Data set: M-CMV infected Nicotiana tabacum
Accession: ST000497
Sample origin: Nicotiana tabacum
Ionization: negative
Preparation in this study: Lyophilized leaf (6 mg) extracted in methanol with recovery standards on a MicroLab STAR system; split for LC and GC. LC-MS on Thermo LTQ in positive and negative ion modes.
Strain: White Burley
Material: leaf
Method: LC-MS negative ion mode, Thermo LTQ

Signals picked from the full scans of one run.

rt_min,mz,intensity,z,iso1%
5.16,669.9,1.8e3,-,-
5.16,211.2,1.5e3,-,-
5.16,652.9,1.3e3,-,-
5.16,527.4,1.3e3,-,-
5.16,940.4,1.2e3,-,-
5.16,394.4,1.1e3,-,-
5.16,615.4,9.2e2,-,-
5.16,561.1,8.8e2,-,-
5.16,795.7,8.4e2,-,-
5.16,648.6,7.9e2,-,-
5.16,478.6,6.7e2,-,-
5.16,110.1,5.8e2,-,-
5.17,381.4,2.9e3,-,-
5.17,372.8,1.5e3,-,-
5.17,316.4,1.5e3,-,-
5.17,400.5,1.5e3,-,-
5.17,631.4,1.2e3,-,-
5.17,803.6,8.5e2,1,68
5.17,465.4,6.7e2,-,-
5.18,613.4,1.5e3,-,-
5.18,276.5,1.2e3,-,-
5.18,597.2,7.2e2,-,-
5.18,545.4,7.1e2,-,-
5.19,317.3,4.3e3,-,-
5.19,268.4,1.8e3,-,-
5.19,613.6,1.6e3,-,-
5.19,773.4,1.5e3,-,-
5.19,656.3,1.3e3,-,-
5.19,630.5,8.9e2,-,-
5.19,487.5,8.0e2,-,-
5.19,796.6,7.1e2,-,-
5.19,841.0,6.3e2,-,-
5.20,264.3,3.4e3,-,-
5.20,921.6,3.0e3,-,-
5.20,265.3,2.6e3,1,26
5.20,356.7,2.5e3,-,-
5.20,591.3,1.7e3,-,-
5.20,308.4,1.7e3,-,-
5.20,661.2,1.7e3,-,-
5.20,819.3,1.3e3,-,-
